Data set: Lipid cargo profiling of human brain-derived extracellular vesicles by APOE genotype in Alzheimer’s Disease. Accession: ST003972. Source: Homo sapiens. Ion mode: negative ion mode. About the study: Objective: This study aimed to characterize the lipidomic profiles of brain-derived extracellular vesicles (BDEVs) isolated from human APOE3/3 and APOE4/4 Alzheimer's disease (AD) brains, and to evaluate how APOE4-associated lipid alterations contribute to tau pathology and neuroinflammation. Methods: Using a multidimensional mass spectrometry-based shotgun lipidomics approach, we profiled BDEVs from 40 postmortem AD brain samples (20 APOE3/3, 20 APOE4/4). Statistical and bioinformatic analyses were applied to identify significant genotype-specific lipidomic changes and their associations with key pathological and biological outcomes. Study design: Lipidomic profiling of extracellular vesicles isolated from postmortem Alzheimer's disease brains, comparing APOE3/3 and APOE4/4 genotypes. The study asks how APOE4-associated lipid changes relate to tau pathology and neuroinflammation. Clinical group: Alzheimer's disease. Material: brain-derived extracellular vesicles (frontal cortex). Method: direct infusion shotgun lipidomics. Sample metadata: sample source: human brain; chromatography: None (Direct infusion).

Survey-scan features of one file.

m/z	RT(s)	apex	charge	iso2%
710.975	24	6.2e4	-	-
560.301	24	6.1e4	-	-
899.514	24	5.7e4	-	-
698.473	24	5.6e4	-	-
783.539	24	5.4e4	-	-
594.380	24	6.0e4	-	-
602.177	24	5.7e4	-	-
578.347	24	5.6e4	-	-
701.998	25	7.1e4	-	-
622.337	25	5.5e4	-	-
870.517	25	7.2e4	-	-
581.330	25	6.6e4	-	-
736.489	25	6.5e4	-	-
801.514	25	5.9e4	-	-
636.390	26	5.2e4	-	-
918.837	26	5.1e4	-	-
974.791	27	6.2e4	-	-
776.526	27	4.9e4	-	-
662.369	27	6.9e4	-	-
588.332	27	5.8e4	-	-
844.502	27	5.6e4	-	-
734.264	28	5.3e4	-	-
912.491	28	4.8e4	-	-
843.521	29	5.5e4	-	-
724.531	29	5.1e4	-	-
715.510	30	6.7e4	-	-
965.563	30	5.8e4	-	-
810.495	30	5.5e4	-	-
560.301	30	5.4e4	-	-
671.468	30	5.2e4	-	-
854.557	30	6.7e4	-	-
711.499	31	7.1e4	-	-
559.143	31	6.4e4	-	-
671.572	31	6.2e4	-	-
664.385	31	6.2e4	-	-
912.570	31	5.9e4	-	-
572.501	31	5.6e4	-	-
627.534	31	5.1e4	-	-
652.481	31	7.3e4	-	-
776.438	31	7.2e4	-	-
694.959	31	7.2e4	-	-
798.554	31	6.7e4	-	-
875.614	31	6.6e4	-	-
729.565	31	6.4e4	-	-
559.955	31	5.8e4	-	-
886.512	31	5.7e4	-	-
745.524	32	5.7e4	-	-
660.237	32	5.4e4	-	-
813.586	32	5.4e4	-	-
763.571	32	6.7e4	-	-
704.380	32	6.0e4	-	-
571.351	32	4.9e4	-	-
830.557	33	6.4e4	-	-
918.837	34	5.4e4	-	-
682.396	34	5.4e4	-	-
706.396	35	5.4e4	-	-
701.998	35	6.8e4	-	-
843.522	35	5.8e4	-	-
742.500	36	5.9e4	-	-
899.513	36	5.4e4	-	-
889.582	36	4.4e4	-	-
599.322	36	6.0e4	-	-
870.949	36	5.8e4	-	-
860.595	36	4.0e4	-	-
662.369	37	7.5e4	-	-
965.563	37	6.1e4	-	-
736.990	37	5.9e4	-	-
827.524	37	5.0e4	-	-
801.513	37	6.8e4	-	-
608.358	37	6.5e4	-	-
918.543	37	5.7e4	-	-
624.353	37	5.6e4	-	-
621.342	37	5.2e4	-	-
756.557	37	4.8e4	-	-
578.348	38	5.9e4	-	-
793.506	38	5.8e4	-	-
780.534	38	5.3e4	-	-
636.389	39	6.3e4	-	-
638.369	39	5.7e4	-	-
691.421	39	5.4e4	-	-
799.534	39	5.4e4	-	-
671.468	39	5.2e4	-	-
870.516	39	7.0e4	-	-
798.554	40	7.4e4	-	-
770.366	40	7.4e4	-	-
860.539	40	7.3e4	-	-
727.475	40	7.2e4	-	-
643.540	40	5.5e4	-	-
682.396	40	4.8e4	-	-
602.531	40	6.4e4	-	-
893.541	40	6.3e4	-	-
664.385	40	5.8e4	-	-
903.609	40	5.1e4	-	-
736.489	41	5.5e4	-	-
660.555	41	6.7e4	-	-
652.384	41	6.7e4	-	-
947.516	41	6.4e4	-	-
726.482	41	6.2e4	-	-
872.568	41	5.7e4	-	-
724.530	41	5.6e4	-	-
